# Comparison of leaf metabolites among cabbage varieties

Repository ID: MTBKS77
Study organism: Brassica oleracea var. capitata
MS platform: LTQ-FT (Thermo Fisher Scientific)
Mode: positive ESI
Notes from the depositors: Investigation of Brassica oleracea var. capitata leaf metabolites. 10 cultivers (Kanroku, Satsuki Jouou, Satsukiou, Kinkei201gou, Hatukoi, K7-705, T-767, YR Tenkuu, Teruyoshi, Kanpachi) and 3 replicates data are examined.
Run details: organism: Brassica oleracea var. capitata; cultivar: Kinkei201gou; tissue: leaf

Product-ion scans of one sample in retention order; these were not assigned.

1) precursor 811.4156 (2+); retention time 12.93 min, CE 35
strong (>30%): 680.498 736.567
medium (5-30%): 666.124 679.797 722.698 737.451 787.954 788.601 793.597 801.686 1065.447 1164.530 1165.556 1221.564
weak (<5%): 727.577 994.420 1066.475 1222.568

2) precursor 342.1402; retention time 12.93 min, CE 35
strong (>30%): 180.120

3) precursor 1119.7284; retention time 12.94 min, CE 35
strong (>30%): 949.028 1038.882

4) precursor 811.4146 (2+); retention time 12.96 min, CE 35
strong (>30%): 680.517 736.438 737.099
medium (5-30%): 666.180 679.908 722.913 728.183 788.213 788.973 793.373 794.009 802.000 1065.492 1066.453 1164.497 1165.561 1166.473 1222.554

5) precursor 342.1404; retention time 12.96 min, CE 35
strong (>30%): 180.085
weak (<5%): 273.988

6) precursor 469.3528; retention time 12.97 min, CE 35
strong (>30%): 310.067 451.204 460.123
medium (5-30%): 240.950 249.254 266.999 309.148 314.303 336.141 340.170 346.177 349.086 355.123 380.258 428.283 433.260 437.195 452.098

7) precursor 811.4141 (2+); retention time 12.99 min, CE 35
strong (>30%): 680.236 736.694
medium (5-30%): 666.309 681.005 722.406 723.134 728.006 737.452 787.975 788.813 793.880 1065.495 1066.543 1164.573 1165.563 1166.570 1221.774 1222.646

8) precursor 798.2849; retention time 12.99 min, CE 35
strong (>30%): 592.573 632.722 638.948 679.112 686.043 733.326 751.736 753.168 764.243 780.921
medium (5-30%): 341.301 609.329 636.234 716.888 724.074 770.610

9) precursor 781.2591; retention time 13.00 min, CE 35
strong (>30%): 516.143 522.520 548.046 602.151 646.007 658.159 663.557 679.934 683.052 697.365 698.576 707.460 752.386 754.462 758.163 763.545
medium (5-30%): 541.662 701.279

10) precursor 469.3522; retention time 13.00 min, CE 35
strong (>30%): 308.168 353.315 427.696 446.414 449.300 451.330 460.957
medium (5-30%): 244.846 271.295 305.112 307.307 314.225 322.395 325.395 366.950 388.462 407.389 423.949

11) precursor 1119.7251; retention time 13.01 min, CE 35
strong (>30%): 448.440 796.519 962.563 1086.913 1089.870 1100.895
medium (5-30%): 649.321 898.370

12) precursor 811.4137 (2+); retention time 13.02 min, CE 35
strong (>30%): 680.108 736.750
medium (5-30%): 666.559 680.956 722.633 788.140 793.514 1065.453 1164.511 1165.489 1222.648
weak (<5%): 665.816 728.186 801.733 994.494 1066.508 1166.586 1221.599
